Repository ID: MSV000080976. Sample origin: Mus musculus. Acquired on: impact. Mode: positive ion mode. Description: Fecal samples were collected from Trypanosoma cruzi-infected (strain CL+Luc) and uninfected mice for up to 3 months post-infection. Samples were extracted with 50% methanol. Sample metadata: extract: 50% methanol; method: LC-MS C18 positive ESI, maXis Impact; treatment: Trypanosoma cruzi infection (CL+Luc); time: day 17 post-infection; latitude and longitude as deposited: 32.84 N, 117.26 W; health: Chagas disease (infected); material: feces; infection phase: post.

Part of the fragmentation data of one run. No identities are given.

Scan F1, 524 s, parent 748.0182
strong (>30%): 99.0851 103.0444 115.0810 117.0957 157.1261 161.0853 175.1376 233.1784 389.2542 433.2438 447.2978 505.3336 607.3669 665.4115 723.4501 744.8432 745.1788 745.5112

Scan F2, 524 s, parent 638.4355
strong (>30%): 89.0645 99.0848 115.0807 117.0961 133.0918 175.1380 177.1165 233.1769 331.2089 389.2529 447.2986 505.3379 563.3721 623.3978 635.0771 635.4126
medium (5-30%): 635.7462 636.0771

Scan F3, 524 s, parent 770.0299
strong (>30%): 99.0849 108.0917 117.0953 157.1290 175.1379 233.1770 389.2566 447.2933 477.2688 505.3336 535.3093 593.3539 651.3950 709.4349 766.5226 767.0215 767.4863 768.4898

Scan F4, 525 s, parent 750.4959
strong (>30%): 750.4957
medium (5-30%): 117.0960 175.1378 747.4859 747.8203 748.1520
weak (<5%): 99.0853 103.0447 375.2017 389.2536 433.2414 447.2941 505.3342 549.3265 563.3784 607.3693 665.4109 723.4464

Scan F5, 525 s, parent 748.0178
strong (>30%): 103.0432 115.0808 117.0955 157.1272 175.1372 186.1280 233.1780 389.2535 433.2485 447.2928 505.3347 549.3276 607.3698 665.4075 723.4506 744.8502 745.1781 745.5146

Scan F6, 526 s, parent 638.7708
strong (>30%): 99.0850 117.0958 133.0904 175.1360 389.2536 447.2970 505.3343 563.3726
medium (5-30%): 89.0656 157.1256 177.1147 233.1766 313.2005 331.2089 371.2435 390.2538 597.3424 621.4152

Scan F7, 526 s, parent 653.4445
strong (>30%): 87.0511 89.0666 115.0808 117.0952 157.1262 175.1367 177.1174 233.1782 389.2551 447.2959 505.3391 525.2872 563.3748 583.3334 641.3734
medium (5-30%): 108.0924 621.4204 650.4167

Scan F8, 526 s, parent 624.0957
strong (>30%): 115.0806 117.0957 133.0906 157.1267 175.1376 389.2552 447.2908 505.3363 621.4189 622.0305
medium (5-30%): 87.0497 89.0644 177.1151 233.1805 371.2416 437.2422 463.2888 495.2832

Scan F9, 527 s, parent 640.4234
strong (>30%): 640.4200
medium (5-30%): 87.0474 117.0957 133.0903 175.1369 313.2016 389.2512 447.2908 481.2650 484.2922 505.3339 513.8215 539.3036 542.3403 563.3732 597.3503 621.4229 637.3982

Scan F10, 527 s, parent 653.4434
strong (>30%): 87.0489 99.0851 115.0797 117.0952 133.0918 157.1275 175.1378 177.1171 233.1791 313.2003 389.2531 447.2964 505.3359 563.3782 583.3344 621.4220 641.3694 650.0826

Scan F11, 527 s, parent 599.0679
strong (>30%): 596.0580 596.3932 596.7292
medium (5-30%): 87.0504 89.0649 117.0962 133.0917 175.1372 233.1776 313.2021 363.1676 389.2517 421.2045 447.2946 505.3430 563.3837 596.3352 597.0598

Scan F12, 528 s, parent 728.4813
strong (>30%): 728.4816
medium (5-30%): 117.0963
weak (<5%): 117.0594 157.1262 175.1366 186.1261 233.1785 313.2022 389.2213 389.2524 447.2620 447.2915 505.2999 505.3347 563.3408 563.3748 621.3936 679.4253

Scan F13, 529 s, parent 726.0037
strong (>30%): 117.0584 117.0959 157.1074 175.1370 186.1264 233.1773 389.2524 447.2575 447.2945 505.3007 505.3349 563.3366 679.4248
medium (5-30%): 99.0855 115.0803 157.1255 621.3824 722.4833

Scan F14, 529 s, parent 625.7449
strong (>30%): 625.7449
medium (5-30%): 117.0956 175.1362 233.1754 331.2130 375.2229 389.2522 437.2373 447.2953 462.2833 491.3079 505.3382 553.3194 563.3772 578.3694 607.3942 611.3598 621.4224

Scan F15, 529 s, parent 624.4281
strong (>30%): 99.0864 117.0961 133.0920 175.1375 177.1161 233.1782 313.2011 331.2118 389.2550 437.2383 447.2947 491.3062 495.2807 505.3407 563.3795 611.3632 621.4203 622.0301

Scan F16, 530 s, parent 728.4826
strong (>30%): 728.4830
medium (5-30%): 117.0965
weak (<5%): 99.0857 117.0595 157.1253 175.1368 186.1257 233.1763 313.2016 389.2194 389.2543 447.2595 447.2944 505.3041 563.3448 563.3723 621.3876 679.4231

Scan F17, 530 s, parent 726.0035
strong (>30%): 117.0595 117.0963 157.1268 175.1369 233.1779 389.2190 389.2533 447.2566 447.2921 505.3104 563.3438 679.4236 722.4943
medium (5-30%): 99.0861 186.1280 313.1983 621.3857 722.9899

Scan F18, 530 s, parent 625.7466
strong (>30%): 625.7458
medium (5-30%): 115.0792 117.0955 133.0926 144.0825 175.1374 233.1779 313.2021 331.2110 389.2542 437.2368 447.2921 462.2830 495.2816 505.3367 553.3206 563.3749 611.3670

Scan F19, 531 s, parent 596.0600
strong (>30%): 596.0592
medium (5-30%): 99.0855 117.0960 133.0904 157.1285 175.1388 177.1150 331.2089 349.1884 389.2520 447.2938 505.3347 563.3737 581.3498 593.3746
weak (<5%): 407.2282 448.2996 523.3088

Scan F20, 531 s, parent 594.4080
strong (>30%): 99.0864 117.0967 133.0910 175.1367 177.1177 313.1992 349.1845 371.2428 389.2513 407.2275 447.2919 505.3371 563.3734 581.3521
medium (5-30%): 89.0656 390.2545 448.2968 591.3863

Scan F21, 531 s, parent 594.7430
strong (>30%): 115.0810 117.0958 133.0907 175.1378 313.2032 349.1859 371.2404 389.2521 407.2281 418.2575 447.2928 505.3362 523.3141 563.3777 581.3519 592.3831
medium (5-30%): 331.2076 465.2707

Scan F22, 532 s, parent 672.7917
strong (>30%): 670.4584 670.9593
medium (5-30%): 117.0958 133.0896 175.1374 669.4457 669.9505
weak (<5%): 99.0852 177.1172 233.1795 669.7646

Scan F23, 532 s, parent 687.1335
strong (>30%): 99.0858 117.0947 133.0903 157.1264 175.1371 177.1171 233.1777 389.2510 447.2912 621.4144 683.4267 683.7825 684.1050
medium (5-30%): 89.0643 115.0808 505.3423 549.3613 629.7515

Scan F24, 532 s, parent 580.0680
strong (>30%): 117.0962 133.0915 175.1386 177.1156 305.1599 313.2029 331.2147 371.2467 389.2500 390.2557 447.2956 505.3338 537.3245 563.3761
medium (5-30%): 157.1241 233.1784 396.2448 425.2656

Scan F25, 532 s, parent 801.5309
strong (>30%): 801.5302
medium (5-30%): 117.0955
weak (<5%): 157.1255 175.1367 186.1287 215.1504 233.1794 361.1857 389.2552 419.2262 447.2952 477.2688 505.3347 535.3114 593.3532 651.3914 709.4400 767.4761

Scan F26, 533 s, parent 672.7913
strong (>30%): 670.4554 670.9575
medium (5-30%): 87.0497 89.0651 99.0854 117.0954 133.0902 175.1363 177.1162 505.3319 669.4444 669.9517
weak (<5%): 157.1268 233.1784 447.2932 463.2890 637.4162 669.7646

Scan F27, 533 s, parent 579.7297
strong (>30%): 87.0492 117.0960 175.1376 233.1795 305.1581 313.1997 331.2080 389.2508 447.2926 505.3323 537.3271 563.3714
medium (5-30%): 99.0854 177.1168 363.2006 371.2427 421.2406 564.3815

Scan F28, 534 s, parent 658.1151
strong (>30%): 87.0499 89.0648 99.0850 115.0802 117.0958 133.0907 157.1263 175.1390 177.1159 447.2913 595.3683 655.0933
medium (5-30%): 389.2488 505.3327 623.3948 639.3960 651.4283 654.7600

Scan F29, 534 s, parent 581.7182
strong (>30%): 581.7168
medium (5-30%): 117.0955 133.0909 175.1378 299.1418 313.2020 363.2014 389.2501 447.2942 505.3365 563.3773
weak (<5%): 87.0499 89.0657 233.1780 305.1588 390.2532 483.3055 537.3298

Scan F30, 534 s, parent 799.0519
strong (>30%): 115.0786 117.0966 157.1101 157.1247 175.1366 233.1777 389.2523 447.2924 477.2670 505.3334 651.3853 709.4376 767.4766 795.5349
medium (5-30%): 99.0857 563.3743 593.3492 796.5230
